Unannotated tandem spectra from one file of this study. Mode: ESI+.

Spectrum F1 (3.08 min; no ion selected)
189.5 6
191.7 6
204.1 53
204.4 45
205.0 15
205.2 11
218.0 26
218.4 30
232.0 100
232.3 83
233.0 11
233.2 9
233.4 9
234.1 9
259.9 9
267.9 11
276.2 11
335.1 9

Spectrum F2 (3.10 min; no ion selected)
189.2 15
189.5 12
193.8 9
195.3 9
202.0 9
204.0 59
204.2 100
204.4 53
218.0 59
218.3 29
232.1 56
232.5 32
260.2 15
264.0 12
268.2 12
268.4 12
276.1 12
288.3 12

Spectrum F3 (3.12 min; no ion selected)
193.0 14
193.2 17
203.9 100
204.2 81
204.4 61
205.1 14
218.0 39
218.2 28
218.4 28
232.0 33
232.3 47
232.5 44
246.5 17
260.2 19
260.5 14
262.5 14
268.1 14
276.0 17

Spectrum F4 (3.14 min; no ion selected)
190.8 15
195.1 15
202.1 15
204.0 100
204.2 92
205.4 15
218.0 38
218.2 54
218.4 46
218.9 19
219.2 15
231.8 31
232.0 54
232.2 69
232.4 65
259.9 15
268.1 42
268.3 35

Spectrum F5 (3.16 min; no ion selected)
188.9 25
189.1 25
193.3 25
203.9 71
204.2 100
204.6 25
210.9 18
218.0 43
218.2 57
218.4 43
219.1 36
232.0 43
232.3 46
241.4 21
245.9 18
259.9 18
260.3 43
268.1 21

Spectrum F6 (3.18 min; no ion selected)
189.4 22
190.2 11
192.8 18
203.8 33
204.0 42
204.2 100
210.9 13
217.8 20
218.0 51
218.3 40
219.0 13
219.2 11
219.5 13
232.3 24
248.3 11
260.1 16
262.1 13
268.3 18

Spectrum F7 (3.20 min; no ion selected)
189.1 12
189.2 14
190.1 14
204.1 100
204.4 48
205.4 14
211.1 12
213.2 14
218.1 64
218.3 45
218.5 40
219.5 12
220.0 17
232.3 14
260.0 33
260.2 19
268.1 21
268.3 17

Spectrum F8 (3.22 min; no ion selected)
189.0 19
195.2 22
204.0 100
204.3 94
217.8 31
218.2 97
218.4 38
218.6 25
228.2 16
231.8 16
232.0 22
232.3 31
260.0 28
260.3 31
267.9 19
268.1 22
276.3 19
293.8 16

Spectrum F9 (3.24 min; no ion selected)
189.7 2
191.2 3
203.7 3
204.0 22
204.2 17
205.1 2
218.1 12
218.4 100
219.0 2
220.1 3
231.1 2
232.2 3
259.8 2
260.0 3
260.2 7
262.3 2
267.9 2
268.1 3

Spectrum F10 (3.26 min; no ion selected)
193.0 13
193.2 13
194.1 9
194.9 9
203.9 89
204.1 100
204.3 89
217.9 56
218.3 38
218.9 11
219.3 11
232.0 11
260.0 18
260.3 18
262.2 9
268.0 9
269.1 9
366.9 9

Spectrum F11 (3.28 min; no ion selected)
188.9 27
189.1 12
193.1 12
203.9 82
204.0 100
204.4 79
204.7 15
205.0 15
206.2 12
217.9 73
218.1 91
218.3 70
218.6 27
232.2 15
258.4 15
260.2 18
260.4 61
267.9 18

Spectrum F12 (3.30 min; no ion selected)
188.1 7
188.9 14
189.4 7
193.4 10
204.2 100
205.0 10
205.3 12
218.0 71
218.2 52
218.4 50
219.2 12
232.1 10
254.9 10
260.1 26
260.3 24
261.9 21
268.2 12
328.2 10

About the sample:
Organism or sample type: Homo sapiens
MS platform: ABI Sciex 5500 QTrap
Sample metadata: medium: RPMI-1640 with 10% dialyzed FBS; strain: BT-474; time: 24 h; method: HILIC, ZIC-HILIC, triple-quadrupole precursor ion scan m/z 85; dose: 1 nM; treatment: TVB-2640; material: breast cancer cells
Data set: Relative concentrations of acylcarnitines in BT-474 cells treated with FASN inhibitors TVB-2640 and TVB-3166
